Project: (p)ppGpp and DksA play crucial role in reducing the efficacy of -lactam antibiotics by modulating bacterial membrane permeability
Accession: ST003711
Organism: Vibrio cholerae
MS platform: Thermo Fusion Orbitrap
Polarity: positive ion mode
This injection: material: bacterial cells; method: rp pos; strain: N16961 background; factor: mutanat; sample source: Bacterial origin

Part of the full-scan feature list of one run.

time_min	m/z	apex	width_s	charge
12.40	103.0067	7.5e3	7	-
12.40	225.1467	4.9e3	43	-
12.40	257.2112	4.2e3	18	-
12.43	217.0319	1.2e4	51	-
12.43	134.0379	1.0e4	46	-
12.43	392.2878	6.6e3	20	-
12.43	181.0837	4.4e3	34	-
12.43	151.0053	3.5e3	16	-
12.46	139.0546	1.2e4	41	-
12.46	164.9801	7.5e3	64	-
12.46	205.1224	5.7e3	43	-
12.46	251.2006	5.6e3	64	-
12.46	241.9540	5.1e3	18	-
12.46	207.1358	5.0e3	14	-
12.49	234.9462	8.1e3	41	-
12.49	469.0991	5.3e3	41	-
12.49	102.0093	4.8e3	25	-
12.49	307.1860	3.4e3	25	-
12.51	305.1904	8.0e3	46	-
12.51	270.2146	5.1e3	28	-
12.51	199.0213	3.2e3	11	-
12.54	135.0233	2.6e4	51	-
12.54	165.0909	1.0e4	35	-
12.54	241.2048	7.8e3	20	-
12.54	103.0064	4.7e3	18	-
12.57	150.0059	1.4e4	64	-
12.57	196.0029	1.1e4	50	-
12.57	197.1172	5.1e3	48	-
12.57	158.0029	4.2e3	9	-
12.57	231.1591	3.8e3	20	-
12.60	107.0284	8.7e3	66	-
12.60	165.1274	5.1e3	46	-
12.60	141.0659	4.2e3	12	-
12.63	149.9974	1.7e4	71	-
12.63	159.1129	4.7e3	28	-
12.63	164.1363	4.3e3	14	-
12.63	115.0867	3.8e3	14	-
12.63	252.1887	3.8e3	30	-
12.66	183.1016	9.3e3	50	-
12.66	168.0080	9.1e3	50	-
12.66	144.1020	5.5e3	41	-
12.66	145.0496	5.1e3	14	-
12.66	103.0065	3.7e3	21	-
12.69	479.1433	6.6e3	84	-
12.69	250.2013	5.5e3	75	-
12.69	223.0966	4.4e3	30	-
12.69	158.1257	4.1e3	37	-
12.72	165.0909	1.1e4	12	-
12.72	313.1987	4.9e3	11	-
12.72	299.2469	4.6e3	12	-
12.75	126.0423	6.1e3	44	-
12.75	262.9831	5.7e3	53	-
12.75	231.0112	5.3e3	35	-
12.75	191.1794	5.2e3	18	-
12.75	215.1282	3.3e3	14	-
12.78	251.2370	5.6e3	23	-
12.78	129.0543	5.5e3	34	-
12.78	255.1358	4.8e3	11	-
12.78	112.0758	4.4e3	18	-
12.78	193.1223	4.3e3	37	-
12.78	165.1638	4.2e3	23	-
12.78	207.2107	3.3e3	20	-
12.81	297.2789	5.1e3	45	-
12.81	111.0554	4.5e3	16	-
12.81	236.2091	4.4e3	28	-
12.84	164.9774	5.1e3	78	-
12.84	173.0805	4.5e3	16	-
12.84	133.9594	4.0e3	55	-
12.90	162.9914	3.9e4	9	-
12.90	478.1462	1.1e4	80	-
12.90	392.2879	5.8e3	29	-
12.90	129.0543	4.8e3	7	-
12.90	272.2302	4.4e3	25	-
12.90	239.2370	3.9e3	21	-
12.90	174.0761	3.7e3	23	-
12.93	183.1013	9.8e3	11	-
12.93	241.2048	8.0e3	32	-
12.93	116.0166	5.0e3	66	-
12.93	165.1387	4.5e3	30	-
12.93	220.1778	4.4e3	46	-
12.96	329.0053	4.9e3	14	-
12.96	278.1832	3.9e3	12	-
12.96	431.0858	3.6e3	14	-
12.99	189.1122	4.7e3	27	-
12.99	216.1288	4.6e3	18	-
13.02	267.2320	6.0e3	71	-
13.02	129.0538	4.7e3	16	-
13.02	70.0653	3.4e3	14	-
13.05	341.3051	4.7e3	19	-
13.05	152.0165	4.6e3	25	-
13.05	129.0660	3.4e3	34	-
13.08	153.0071	4.9e3	25	-
13.08	218.2196	4.6e3	16	-
13.08	239.0762	4.2e3	41	-
13.08	173.9615	4.2e3	11	-
13.08	117.1024	3.6e3	16	-
13.11	165.0910	1.9e4	25	-
13.11	289.2374	4.6e3	39	-
13.11	306.2428	4.4e3	23	-
13.11	173.9848	4.3e3	21	-
